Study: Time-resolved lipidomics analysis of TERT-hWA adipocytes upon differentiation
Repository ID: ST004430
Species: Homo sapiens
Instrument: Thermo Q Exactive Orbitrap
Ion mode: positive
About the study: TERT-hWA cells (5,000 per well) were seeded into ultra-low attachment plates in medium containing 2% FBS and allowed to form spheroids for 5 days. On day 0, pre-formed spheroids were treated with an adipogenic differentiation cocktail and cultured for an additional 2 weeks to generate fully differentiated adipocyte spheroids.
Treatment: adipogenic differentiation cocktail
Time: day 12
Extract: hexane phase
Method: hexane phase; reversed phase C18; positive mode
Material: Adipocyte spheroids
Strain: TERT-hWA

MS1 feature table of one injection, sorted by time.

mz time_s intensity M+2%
974.8121 1130 8.2e4 -
573.8500 1130 8.1e4 -
274.8813 1130 8.0e4 -
301.9003 1130 7.3e4 -
348.9901 1130 5.6e4 -
320.3159 1130 5.4e4 -
943.7151 1133 3.6e5 -
863.7103 1133 3.6e5 -
335.1252 1133 3.5e5 -
556.8601 1133 3.1e5 -
1077.6953 1133 3.0e5 33
383.2041 1133 2.9e5 -
330.2194 1133 2.7e5 -
569.4335 1133 2.4e5 -
1100.7707 1133 2.3e5 -
429.2403 1133 2.0e5 -
422.8819 1133 1.9e5 -
801.6386 1133 1.6e5 -
583.8800 1133 1.4e5 -
255.0587 1133 1.3e5 -
309.2036 1133 1.2e5 -
288.9554 1133 1.2e5 -
393.2978 1133 1.1e5 -
358.2506 1133 9.9e4 -
351.0993 1133 9.9e4 -
553.4595 1133 9.0e4 -
504.3616 1133 7.5e4 -
372.1359 1133 6.0e4 -
299.1467 1133 5.9e4 -
267.1583 1133 5.7e4 -
408.9168 1133 5.3e4 -
270.9777 1133 5.3e4 -
731.5986 1135 3.5e5 -
624.8474 1135 2.5e5 -
284.9101 1135 2.4e5 -
950.8154 1135 2.3e5 -
410.8562 1135 2.1e5 -
447.9042 1135 1.9e5 -
379.9165 1135 1.8e5 -
478.8440 1135 1.6e5 -
342.8687 1135 1.5e5 -
760.8232 1135 1.5e5 -
441.2979 1135 1.4e5 -
412.8531 1135 1.2e5 -
480.8408 1135 1.1e5 -
374.0629 1135 1.1e5 -
328.0816 1135 1.1e5 -
493.4088 1135 1.1e5 -
558.8570 1135 1.0e5 -
344.8656 1135 1.0e5 -
317.1149 1135 9.4e4 -
685.4354 1135 9.3e4 -
682.8059 1135 9.2e4 -
286.9072 1135 8.1e4 -
879.6807 1135 7.9e4 -
378.9003 1135 7.4e4 -
260.1859 1138 1.1e5 -
314.1962 1138 1.0e5 -
428.1993 1138 9.2e4 -
340.9289 1138 7.4e4 -
284.9933 1138 6.3e4 -
332.2062 1138 6.3e4 -
479.3932 1138 5.9e4 -
1128.8052 1141 1.9e5 -
754.6928 1141 1.9e5 -
886.7814 1141 1.5e5 -
300.2900 1141 1.5e5 -
414.3132 1141 1.2e5 -
469.3934 1141 8.9e4 -
257.1359 1141 8.4e4 -
261.2425 1141 7.9e4 -
709.8247 1141 7.0e4 -
262.1650 1141 6.8e4 -
388.2542 1141 6.4e4 -
954.8434 1143 1.8e5 -
980.8595 1143 1.7e5 -
911.7836 1143 1.1e5 -
290.2841 1143 7.6e4 -
256.8507 1143 7.4e4 -
950.7999 1146 3.7e5 -
962.8381 1146 3.2e5 -
829.7269 1146 3.2e5 -
1055.6708 1146 3.0e5 -
1123.6540 1146 2.1e5 -
977.6552 1146 1.4e5 -
253.1799 1146 1.1e5 -
817.7084 1146 1.1e5 -
912.7986 1146 9.0e4 -
571.4616 1146 8.8e4 -
296.2071 1146 8.3e4 -
351.3302 1146 7.6e4 -
453.3981 1146 7.5e4 -
936.6903 1149 2.6e5 -
1045.6425 1149 1.7e5 -
527.4355 1149 1.1e5 -
563.3697 1149 6.9e4 -
949.8007 1151 2.4e5 -
497.4246 1151 7.4e4 -
368.4249 1151 6.9e4 -
279.2317 1157 1.6e5 -
